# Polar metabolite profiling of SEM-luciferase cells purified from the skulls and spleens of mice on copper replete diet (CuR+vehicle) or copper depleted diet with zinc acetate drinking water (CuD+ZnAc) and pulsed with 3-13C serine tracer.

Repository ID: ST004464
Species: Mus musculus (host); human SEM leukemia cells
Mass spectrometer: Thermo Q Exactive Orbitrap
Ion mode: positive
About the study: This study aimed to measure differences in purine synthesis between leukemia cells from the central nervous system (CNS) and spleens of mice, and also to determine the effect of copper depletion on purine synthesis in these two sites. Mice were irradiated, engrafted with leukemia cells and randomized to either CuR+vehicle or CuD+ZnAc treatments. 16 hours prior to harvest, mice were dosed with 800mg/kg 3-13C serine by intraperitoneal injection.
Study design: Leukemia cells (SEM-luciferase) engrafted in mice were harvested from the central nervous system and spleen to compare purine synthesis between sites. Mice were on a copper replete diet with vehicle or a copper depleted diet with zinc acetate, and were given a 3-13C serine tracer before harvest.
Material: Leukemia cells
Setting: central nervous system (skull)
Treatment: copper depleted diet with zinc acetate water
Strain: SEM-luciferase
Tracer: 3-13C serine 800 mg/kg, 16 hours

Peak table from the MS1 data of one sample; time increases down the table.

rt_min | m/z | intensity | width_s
12.14 | 298.176 | 1.6e5 | 24
12.14 | 247.082 | 1.2e5 | 147
12.18 | 988.565 | 1.9e5 | 5
12.18 | 352.987 | 1.3e5 | 17
12.20 | 708.480 | 1.7e5 | 19
12.20 | 131.053 | 1.1e5 | 31
12.22 | 486.033 | 8.5e5 | 12
12.22 | 252.066 | 2.6e5 | 12
12.22 | 165.087 | 1.7e5 | 46
12.22 | 86.060 | 1.5e5 | 67
12.22 | 457.294 | 1.5e5 | 44
12.22 | 542.024 | 1.2e5 | 9
12.24 | 185.128 | 3.4e5 | 29
12.24 | 344.033 | 2.1e5 | 12
12.24 | 711.901 | 1.8e5 | 23
12.24 | 188.211 | 1.2e5 | 85
12.24 | 200.127 | 1.1e5 | 91
12.24 | 154.044 | 1.1e5 | 94
12.26 | 402.066 | 9.9e5 | 15
12.26 | 263.080 | 5.5e5 | 12
12.26 | 429.264 | 2.5e5 | 112
12.26 | 187.180 | 1.6e5 | 153
12.26 | 508.011 | 1.4e5 | 10
12.28 | 328.061 | 1.1e6 | 12
12.28 | 480.069 | 1.5e5 | 20
12.30 | 407.021 | 4.7e5 | 15
12.30 | 351.134 | 1.3e5 | 8
12.32 | 618.416 | 1.7e5 | 13
12.37 | 988.742 | 3.9e5 | 6
12.37 | 112.086 | 1.2e5 | 65
12.39 | 132.076 | 5.5e5 | 5
12.39 | 315.068 | 2.3e5 | 29
12.39 | 988.623 | 2.1e5 | 19
12.39 | 614.982 | 1.2e5 | 20
12.41 | 446.058 | 2.2e5 | 12
12.43 | 119.085 | 1.6e5 | 22
12.45 | 988.565 | 2.5e5 | 22
12.45 | 988.801 | 1.9e5 | 19
12.45 | 370.149 | 1.1e5 | 78
12.47 | 357.233 | 4.1e5 | 23
12.47 | 988.506 | 3.7e5 | 15
12.47 | 988.683 | 2.9e5 | 14
12.47 | 933.806 | 1.7e5 | 9
12.47 | 164.920 | 1.2e5 | 21
12.47 | 413.371 | 1.2e5 | 113
12.49 | 334.063 | 1.5e5 | 13
12.51 | 382.111 | 1.4e5 | 77
12.53 | 752.483 | 1.1e5 | 58
12.55 | 988.447 | 1.5e5 | 26
12.55 | 213.119 | 1.2e5 | 14
12.55 | 114.115 | 1.1e5 | 19
12.57 | 412.918 | 1.4e5 | 34
12.59 | 128.106 | 1.3e5 | 28
12.61 | 70.065 | 3.2e5 | 24
12.61 | 446.069 | 2.3e5 | 15
12.61 | 988.917 | 1.8e5 | 16
12.61 | 933.751 | 1.4e5 | 21
12.61 | 987.684 | 1.2e5 | 7
12.61 | 118.090 | 1.1e5 | 37
12.61 | 987.449 | 1.1e5 | 9
12.61 | 155.080 | 1.1e5 | 30
12.63 | 428.059 | 1.9e5 | 31
12.63 | 386.073 | 1.3e5 | 17
12.63 | 705.906 | 1.3e5 | 22
12.67 | 119.085 | 1.7e5 | 15
12.69 | 390.939 | 4.7e5 | 33
12.69 | 255.091 | 3.7e5 | 61
12.69 | 256.999 | 3.0e5 | 12
12.69 | 563.944 | 1.8e5 | 17
12.69 | 586.960 | 1.4e5 | 16
12.69 | 274.024 | 1.4e5 | 10
12.69 | 97.028 | 1.1e5 | 14
12.71 | 152.056 | 6.3e5 | 15
12.71 | 561.920 | 1.4e5 | 16
12.72 | 137.070 | 9.5e5 | 70
12.72 | 656.053 | 2.6e5 | 12
12.72 | 664.982 | 1.2e5 | 13
12.72 | 445.009 | 1.2e5 | 28
12.74 | 567.928 | 4.3e5 | 19
12.74 | 706.049 | 1.8e5 | 9
12.76 | 364.049 | 2.4e5 | 23
12.76 | 993.884 | 1.1e5 | 39
12.78 | 243.152 | 1.7e5 | 15
12.80 | 404.987 | 7.5e5 | 14
12.80 | 422.013 | 2.0e5 | 14
12.80 | 712.473 | 1.6e5 | 23
12.80 | 623.534 | 1.3e5 | 8
12.82 | 581.007 | 1.5e5 | 14
12.84 | 598.033 | 7.8e5 | 14
12.84 | 251.035 | 1.7e5 | 15
12.86 | 602.989 | 2.5e5 | 14
12.86 | 988.860 | 1.5e5 | 16
12.86 | 442.338 | 1.3e5 | 178
12.92 | 830.725 | 1.2e5 | 14
12.94 | 366.048 | 9.6e5 | 16
12.94 | 371.003 | 3.4e5 | 14
12.96 | 331.015 | 1.6e5 | 19
12.96 | 119.085 | 1.6e5 | 9
12.98 | 307.065 | 2.1e5 | 20
12.98 | 392.984 | 1.2e5 | 15
